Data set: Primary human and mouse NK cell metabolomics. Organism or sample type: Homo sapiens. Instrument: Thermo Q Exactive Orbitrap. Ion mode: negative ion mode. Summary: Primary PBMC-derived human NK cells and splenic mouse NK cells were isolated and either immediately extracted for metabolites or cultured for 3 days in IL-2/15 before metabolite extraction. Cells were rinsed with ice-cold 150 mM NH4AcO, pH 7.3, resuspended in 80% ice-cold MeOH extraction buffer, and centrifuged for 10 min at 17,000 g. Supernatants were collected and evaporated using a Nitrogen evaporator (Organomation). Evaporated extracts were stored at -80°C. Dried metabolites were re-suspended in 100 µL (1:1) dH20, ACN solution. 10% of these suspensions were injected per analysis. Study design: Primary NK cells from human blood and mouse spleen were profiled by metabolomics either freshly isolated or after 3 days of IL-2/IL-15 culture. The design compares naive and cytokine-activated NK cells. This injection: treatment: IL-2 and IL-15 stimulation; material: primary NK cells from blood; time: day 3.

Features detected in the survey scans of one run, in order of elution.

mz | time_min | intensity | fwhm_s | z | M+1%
269.059 | 11.77 | 1.9e4 | 20 | - | -
411.148 | 11.77 | 1.9e4 | 13 | - | -
199.068 | 11.77 | 1.8e4 | 20 | - | -
437.146 | 11.77 | 1.8e4 | 13 | - | -
205.076 | 11.77 | 1.8e4 | 20 | - | -
229.997 | 11.77 | 1.7e4 | 81 | - | -
663.907 | 11.77 | 1.7e4 | 17 | - | -
455.125 | 11.77 | 1.7e4 | 13 | - | -
189.075 | 11.77 | 1.7e4 | 74 | - | -
210.930 | 11.77 | 1.5e4 | 23 | - | -
201.075 | 11.77 | 1.5e4 | 202 | - | -
225.082 | 11.77 | 1.5e4 | 13 | - | -
165.063 | 11.77 | 1.4e4 | 13 | - | -
246.056 | 11.77 | 1.3e4 | 20 | - | -
451.159 | 11.77 | 1.2e4 | 13 | - | -
427.006 | 11.77 | 1.2e4 | 13 | - | -
448.989 | 11.77 | 1.1e4 | 20 | - | -
199.096 | 11.77 | 1.1e4 | 236 | - | -
172.991 | 11.77 | 9.3e3 | 30 | - | -
155.070 | 11.77 | 8.4e3 | 69 | - | -
149.008 | 11.77 | 7.3e3 | 34 | - | -
309.051 | 11.82 | 5.3e4 | 27 | 1 | 16
357.025 | 11.82 | 4.9e4 | 23 | - | -
285.037 | 11.82 | 4.0e4 | 23 | - | -
208.933 | 11.82 | 2.2e4 | 30 | - | -
351.008 | 11.82 | 2.1e4 | 23 | - | -
440.104 | 11.82 | 1.6e4 | 20 | - | -
397.017 | 11.82 | 1.5e4 | 20 | - | -
305.035 | 11.82 | 1.2e4 | 20 | - | -
408.997 | 11.82 | 1.1e4 | 20 | - | -
155.106 | 11.82 | 1.1e4 | 62 | - | -
318.051 | 11.82 | 9.9e3 | 17 | - | -
261.078 | 11.82 | 9.4e3 | 17 | - | -
154.049 | 11.82 | 8.9e3 | 55 | - | -
206.045 | 11.88 | 4.9e4 | 79 | - | -
194.089 | 11.88 | 2.6e4 | 30 | - | -
349.043 | 11.88 | 1.8e4 | 23 | - | -
206.948 | 11.88 | 1.6e4 | 62 | - | -
337.184 | 11.88 | 1.5e4 | 20 | - | -
210.084 | 11.88 | 1.3e4 | 20 | - | -
171.112 | 11.88 | 1.2e4 | 37 | - | -
171.959 | 11.88 | 8.9e3 | 51 | - | -
162.959 | 11.94 | 7.2e4 | 17 | - | -
204.912 | 11.94 | 2.7e4 | 72 | - | -
254.918 | 11.94 | 2.0e4 | 17 | - | -
134.959 | 11.94 | 1.3e4 | 13 | - | -
314.884 | 11.94 | 1.2e4 | 13 | - | -
232.923 | 11.99 | 6.9e4 | 95 | - | -
166.060 | 11.99 | 1.3e4 | 20 | - | -
341.190 | 12.05 | 1.5e5 | 13 | - | -
409.080 | 12.05 | 1.8e4 | 24 | - | -
236.081 | 12.05 | 1.7e4 | 27 | - | -
231.061 | 12.11 | 5.7e4 | 24 | - | -
126.054 | 12.11 | 3.3e4 | 150 | - | -
194.032 | 12.11 | 2.4e4 | 27 | - | -
173.044 | 12.11 | 1.9e4 | 144 | - | -
381.201 | 12.11 | 1.8e4 | 40 | - | -
718.060 | 12.11 | 1.7e4 | 17 | - | -
238.061 | 12.11 | 1.7e4 | 20 | - | -
135.028 | 12.11 | 1.7e4 | 68 | - | -
377.036 | 12.11 | 1.5e4 | 30 | - | -
251.051 | 12.11 | 1.5e4 | 27 | - | -
241.216 | 12.11 | 1.3e4 | 71 | - | -
271.227 | 12.11 | 1.3e4 | 256 | - | -
105.018 | 12.11 | 1.2e4 | 223 | - | -
163.060 | 12.11 | 1.1e4 | 72 | - | -
224.081 | 12.11 | 1.0e4 | 47 | - | -
168.065 | 12.11 | 7.9e3 | 44 | - | -
543.293 | 12.16 | 1.7e5 | 17 | 1 | 38
717.418 | 12.16 | 1.7e5 | 17 | - | -
739.392 | 12.16 | 1.0e5 | 17 | - | -
761.381 | 12.16 | 9.1e4 | 17 | - | -
114.054 | 12.16 | 8.6e4 | 24 | - | -
162.956 | 12.16 | 8.6e4 | 27 | - | -
619.301 | 12.16 | 8.0e4 | 17 | - | -
543.309 | 12.16 | 7.5e4 | 13 | - | -
385.159 | 12.16 | 7.5e4 | 17 | - | -
559.271 | 12.16 | 7.5e4 | 17 | - | -
271.080 | 12.16 | 7.4e4 | 20 | - | -
385.170 | 12.16 | 6.0e4 | 17 | - | -
445.191 | 12.16 | 5.7e4 | 17 | - | -
581.254 | 12.16 | 5.5e4 | 17 | - | -
211.059 | 12.16 | 4.9e4 | 27 | - | -
154.060 | 12.16 | 4.7e4 | 30 | - | -
222.083 | 12.16 | 4.6e4 | 24 | - | -
580.283 | 12.16 | 4.6e4 | 17 | - | -
251.093 | 12.16 | 4.5e4 | 24 | - | -
209.079 | 12.16 | 3.5e4 | 14 | - | -
170.100 | 12.16 | 3.4e4 | 30 | - | -
641.281 | 12.16 | 3.4e4 | 17 | - | -
205.056 | 12.16 | 3.4e4 | 20 | - | -
238.126 | 12.16 | 3.3e4 | 78 | - | -
558.301 | 12.16 | 3.2e4 | 13 | - | -
293.052 | 12.16 | 3.0e4 | 27 | - | -
355.053 | 12.16 | 2.8e4 | 17 | - | -
387.099 | 12.16 | 2.7e4 | 24 | - | -
649.258 | 12.16 | 2.4e4 | 17 | - | -
371.181 | 12.16 | 2.3e4 | 17 | - | -
776.374 | 12.16 | 2.3e4 | 17 | - | -
671.251 | 12.16 | 2.2e4 | 20 | - | -
